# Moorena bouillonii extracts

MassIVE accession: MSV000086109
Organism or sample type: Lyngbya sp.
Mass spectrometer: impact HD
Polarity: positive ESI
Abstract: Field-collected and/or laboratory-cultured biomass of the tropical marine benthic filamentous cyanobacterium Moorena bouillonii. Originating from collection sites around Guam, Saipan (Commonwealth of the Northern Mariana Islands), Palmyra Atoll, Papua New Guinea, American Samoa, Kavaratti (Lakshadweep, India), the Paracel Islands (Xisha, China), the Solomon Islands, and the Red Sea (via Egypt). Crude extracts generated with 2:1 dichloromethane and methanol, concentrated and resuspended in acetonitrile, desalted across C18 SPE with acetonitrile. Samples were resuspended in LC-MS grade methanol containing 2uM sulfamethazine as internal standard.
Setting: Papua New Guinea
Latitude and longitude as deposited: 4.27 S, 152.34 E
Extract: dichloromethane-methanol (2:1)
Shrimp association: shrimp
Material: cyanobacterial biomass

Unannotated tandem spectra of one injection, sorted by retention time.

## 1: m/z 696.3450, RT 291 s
mz | height
337.014 | 5
393.079 | 8
525.178 | 11
581.242 | 51
582.247 | 16
637.307 | 36
638.309 | 12
659.288 | 100
660.291 | 18

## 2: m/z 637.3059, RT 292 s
mz | height
147.094 | 9
239.032 | 5
337.015 | 39
338.019 | 5
393.080 | 40
394.083 | 7
469.114 | 9
525.178 | 43
526.182 | 12
581.242 | 100
582.245 | 33
583.249 | 6
637.306 | 29

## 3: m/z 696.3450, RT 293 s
mz | height
337.015 | 4
393.082 | 10
525.178 | 12
581.241 | 49
582.245 | 15
637.305 | 31
638.310 | 11
659.289 | 100
660.292 | 21

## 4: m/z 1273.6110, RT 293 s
mz | height
581.242 | 47
582.245 | 16
637.305 | 100
638.309 | 29
639.308 | 6
659.289 | 6

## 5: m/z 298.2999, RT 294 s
mz | height
85.070 | 3
88.043 | 3
102.064 | 2
228.217 | 50
229.219 | 6
230.224 | 2
257.234 | 6
298.300 | 100

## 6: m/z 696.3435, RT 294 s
mz | height
81.039 | 4
147.093 | 5
164.085 | 4
179.050 | 6
191.087 | 7
311.284 | 63
312.287 | 16
337.019 | 6
341.243 | 4
525.173 | 13
581.245 | 40
582.246 | 16
637.306 | 24
638.311 | 6
659.286 | 100
660.291 | 20
677.303 | 6
693.404 | 5
694.441 | 8
694.522 | 7

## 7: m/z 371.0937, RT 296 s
mz | height
73.013 | 25
91.026 | 8
149.021 | 10
167.034 | 6
225.025 | 6
265.006 | 7
266.986 | 47
267.985 | 12
268.967 | 34
269.966 | 5
270.962 | 6
281.037 | 11
283.020 | 13
284.997 | 100
286.000 | 25
286.996 | 10
299.051 | 46
300.052 | 10
301.046 | 8
303.011 | 8
355.059 | 6

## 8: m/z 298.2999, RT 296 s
mz | height
88.044 | 2
93.041 | 2
95.057 | 4
102.062 | 5
158.133 | 2
159.093 | 3
228.216 | 45
229.221 | 4
230.225 | 2
257.230 | 4
265.009 | 4
266.987 | 4
283.018 | 4
298.299 | 100

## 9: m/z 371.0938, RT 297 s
mz | height
73.013 | 19
91.027 | 5
149.022 | 9
151.000 | 5
167.034 | 13
225.027 | 4
266.986 | 49
267.985 | 14
268.966 | 32
269.967 | 8
281.039 | 16
283.016 | 15
284.997 | 100
285.998 | 22
286.994 | 17
299.050 | 42
300.050 | 9
301.050 | 9
303.010 | 9
355.061 | 9

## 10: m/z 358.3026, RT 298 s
mz | height
103.026 | 4
105.041 | 100
106.045 | 8
122.070 | 17
358.303 | 23

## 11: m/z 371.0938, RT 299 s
mz | height
73.013 | 20
91.027 | 8
149.022 | 8
167.034 | 11
169.014 | 5
250.953 | 5
265.008 | 5
266.986 | 43
267.986 | 9
268.966 | 27
269.965 | 6
281.038 | 14
283.020 | 12
284.998 | 100
285.998 | 20
286.995 | 14
299.051 | 40
300.052 | 11
301.050 | 5
303.010 | 11
355.061 | 8

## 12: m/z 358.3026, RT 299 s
mz | height
103.025 | 4
105.041 | 100
106.045 | 8
122.070 | 15
148.052 | 5
358.302 | 18

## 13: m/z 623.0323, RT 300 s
mz | height
289.932 | 4
331.945 | 8
351.952 | 6
353.947 | 4
393.964 | 16
413.971 | 10
415.967 | 11
455.984 | 13
457.979 | 5
475.991 | 17
477.986 | 31
540.004 | 79
541.005 | 9
558.015 | 27
623.032 | 100

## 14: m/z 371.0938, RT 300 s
mz | height
73.013 | 28
91.026 | 12
149.022 | 11
151.001 | 4
167.034 | 11
169.013 | 5
225.026 | 6
250.955 | 6
265.006 | 5
266.985 | 48
267.986 | 12
268.966 | 32
269.966 | 7
270.964 | 4
281.039 | 13
283.019 | 15
284.998 | 100
285.998 | 23
286.995 | 15
299.050 | 38
300.050 | 11
301.050 | 7
303.009 | 9
355.061 | 7

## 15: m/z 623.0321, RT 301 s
mz | height
289.931 | 6
331.945 | 9
351.951 | 7
353.947 | 4
373.955 | 4
393.963 | 16
413.971 | 11
415.968 | 12
455.983 | 15
457.980 | 4
475.990 | 16
477.986 | 29
540.004 | 80
541.006 | 8
558.015 | 24
623.032 | 100

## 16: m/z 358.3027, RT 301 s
mz | height
103.025 | 4
105.041 | 100
106.045 | 9
122.070 | 14
358.301 | 21

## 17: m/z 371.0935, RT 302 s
mz | height
73.013 | 27
91.027 | 10
149.022 | 7
167.035 | 8
169.013 | 5
225.029 | 4
250.954 | 5
266.986 | 39
267.987 | 9
268.966 | 28
269.967 | 7
270.961 | 5
281.039 | 16
283.021 | 13
284.998 | 100
285.998 | 20
286.995 | 13
299.051 | 33
300.051 | 11
301.049 | 7
303.009 | 11
355.061 | 7

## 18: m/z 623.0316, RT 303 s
mz | height
287.936 | 4
289.931 | 5
331.945 | 12
351.951 | 6
353.946 | 4
393.964 | 18
413.971 | 12
415.966 | 12
455.982 | 17
457.979 | 5
475.990 | 17
477.985 | 32
540.004 | 90
541.006 | 9
558.015 | 27
623.031 | 100

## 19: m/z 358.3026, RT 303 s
mz | height
103.026 | 5
105.041 | 100
106.045 | 8
122.070 | 15
148.052 | 5
358.302 | 18

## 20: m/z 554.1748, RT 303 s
mz | height
73.013 | 10
91.027 | 5
207.015 | 10
223.047 | 90
224.048 | 18
225.027 | 53
226.027 | 11
227.022 | 5
266.986 | 17
281.039 | 20
282.040 | 6
284.998 | 57
285.998 | 12
286.996 | 7
297.070 | 5
299.051 | 72
300.051 | 20
301.048 | 12
303.011 | 7
355.062 | 100
356.062 | 36
357.060 | 20
358.060 | 4
359.020 | 7
371.093 | 14
372.094 | 6
373.081 | 6

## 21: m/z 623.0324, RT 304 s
mz | height
269.924 | 4
287.935 | 4
289.932 | 7
331.945 | 11
351.953 | 8
353.948 | 4
373.958 | 5
393.964 | 22
413.971 | 14
415.967 | 13
455.984 | 20
457.978 | 6
475.991 | 24
477.986 | 36
478.986 | 5
540.005 | 97
541.006 | 10
558.016 | 28
623.032 | 100

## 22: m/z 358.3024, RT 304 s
mz | height
105.041 | 100
106.045 | 10
122.071 | 20
148.052 | 6
358.301 | 16

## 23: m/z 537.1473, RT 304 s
mz | height
73.013 | 19
91.027 | 6
149.022 | 5
167.035 | 5
207.013 | 8
223.048 | 58
224.049 | 11
225.027 | 47
226.028 | 14
227.022 | 6
266.985 | 20
267.986 | 5
268.968 | 7
281.038 | 14
282.038 | 5
284.998 | 74
285.998 | 20
286.996 | 12
297.071 | 5
299.050 | 60
300.052 | 15
301.050 | 8
303.008 | 9
355.061 | 100
356.063 | 36
357.059 | 19
359.021 | 5
371.094 | 12
373.075 | 4
535.269 | 5

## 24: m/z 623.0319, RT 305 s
mz | height
289.931 | 6
331.945 | 10
351.952 | 8
353.948 | 4
373.957 | 4
393.964 | 18
395.961 | 4
413.971 | 12
415.967 | 12
455.984 | 15
457.980 | 6
475.990 | 18
477.985 | 34
478.982 | 4
540.004 | 91
541.006 | 9
558.015 | 26
623.032 | 100

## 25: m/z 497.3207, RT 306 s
mz | height
437.298 | 100
438.300 | 29
439.309 | 7
497.321 | 18

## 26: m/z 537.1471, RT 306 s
mz | height
73.012 | 8
91.026 | 7
167.035 | 6
207.015 | 8
223.047 | 46
224.049 | 12
225.028 | 43
226.026 | 6
266.986 | 22
267.990 | 6
268.967 | 5
281.038 | 17
284.997 | 68
285.994 | 15
286.994 | 7
299.052 | 59
300.049 | 18
301.050 | 6
303.011 | 10
355.062 | 100
356.061 | 34
357.058 | 22
359.023 | 6
371.093 | 12
373.070 | 4
534.251 | 4
535.273 | 6

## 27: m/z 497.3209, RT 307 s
mz | height
437.297 | 100
438.300 | 34
439.310 | 7
497.321 | 19

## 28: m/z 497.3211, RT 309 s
mz | height
437.297 | 100
438.301 | 32
439.309 | 8
497.321 | 24

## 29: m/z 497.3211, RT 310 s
mz | height
437.298 | 100
438.302 | 29
439.308 | 6
495.343 | 17
497.321 | 29

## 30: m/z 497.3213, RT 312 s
mz | height
81.038 | 4
381.297 | 4
437.297 | 100
438.298 | 42
439.307 | 14
495.342 | 44
497.322 | 41

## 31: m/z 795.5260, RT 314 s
mz | height
309.227 | 3
437.190 | 2
495.287 | 7
511.286 | 49
512.288 | 11
761.437 | 3
793.452 | 3
793.501 | 4
793.569 | 2
795.527 | 100

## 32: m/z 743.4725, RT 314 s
mz | height
109.072 | 4
223.191 | 4
251.188 | 22
252.195 | 4
279.217 | 4
289.203 | 6
305.198 | 4
307.217 | 6
316.243 | 4
325.227 | 32
326.230 | 4
347.209 | 10
348.218 | 4
353.231 | 3
381.291 | 13
382.293 | 6
385.230 | 5
403.233 | 4
559.359 | 4
565.444 | 19
566.444 | 8
587.353 | 55
588.356 | 23
589.361 | 3
605.363 | 4
645.398 | 5
740.502 | 12
740.684 | 4
740.723 | 5
741.454 | 10
741.705 | 4
743.473 | 100

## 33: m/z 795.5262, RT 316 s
mz | height
116.025 | 2
189.109 | 1
307.210 | 2
323.213 | 1
495.289 | 13
496.294 | 4
497.303 | 1
511.286 | 33
512.290 | 10
513.291 | 2
749.484 | 1
763.422 | 1
763.487 | 3
792.468 | 1
793.472 | 3
793.516 | 2
793.581 | 1
793.604 | 1
795.527 | 100

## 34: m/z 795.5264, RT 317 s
mz | height
116.027 | 2
217.180 | 1
305.198 | 1
310.232 | 1
323.214 | 2
495.292 | 16
496.294 | 4
509.269 | 2
511.285 | 24
512.289 | 8
513.293 | 2
739.502 | 2
763.418 | 1
763.496 | 1
792.491 | 1
792.596 | 1
793.510 | 8
795.525 | 100

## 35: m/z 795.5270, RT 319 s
mz | height
311.247 | 4
323.208 | 2
495.291 | 39
496.294 | 10
497.300 | 3
509.270 | 8
510.277 | 2
511.286 | 20
512.294 | 5
525.309 | 2
757.479 | 2
792.519 | 2
793.508 | 24
795.525 | 100

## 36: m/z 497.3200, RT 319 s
mz | height
73.013 | 7
95.053 | 9
147.041 | 9
149.024 | 12
163.040 | 10
164.909 | 8
167.037 | 12
223.050 | 11
224.048 | 7
225.028 | 28
237.064 | 70
238.066 | 21
239.061 | 15
299.048 | 21
324.976 | 9
341.009 | 13
342.011 | 11
343.005 | 11
359.019 | 30
360.019 | 20
361.019 | 11
437.299 | 100
438.300 | 21
439.310 | 9
495.345 | 35
497.319 | 43

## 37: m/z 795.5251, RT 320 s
mz | height
305.200 | 2
311.248 | 4
312.247 | 2
321.192 | 3
323.209 | 4
325.222 | 2
495.289 | 42
496.293 | 9
497.297 | 2
509.271 | 20
510.272 | 5
511.278 | 5
739.500 | 2
793.513 | 44
795.525 | 100

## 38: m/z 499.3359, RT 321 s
mz | height
93.040 | 4
109.040 | 4
150.018 | 4
179.081 | 4
238.065 | 5
239.059 | 5
334.244 | 5
437.297 | 49
438.294 | 14
446.376 | 7
497.244 | 4
497.323 | 16
499.336 | 100

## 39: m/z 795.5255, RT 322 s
mz | height
321.196 | 7
323.211 | 5
495.289 | 40
496.290 | 14
509.269 | 48
510.272 | 11
511.279 | 4
793.509 | 100
795.525 | 99

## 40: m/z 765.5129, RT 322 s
mz | height
95.056 | 1
109.073 | 1
116.027 | 3
123.090 | 1
137.108 | 2
217.104 | 1
221.103 | 1
251.186 | 2
289.202 | 3
293.163 | 1
305.200 | 1
307.213 | 2
308.219 | 1
309.232 | 1
311.249 | 3
325.222 | 1
437.273 | 1
439.265 | 1
495.288 | 7
496.292 | 2
497.300 | 3
511.287 | 11
512.287 | 4
591.464 | 2
603.391 | 1
685.432 | 1
705.469 | 1
762.426 | 1
762.491 | 4
762.701 | 4
763.496 | 10
763.577 | 2
763.610 | 2
763.648 | 2
763.717 | 1
765.513 | 100
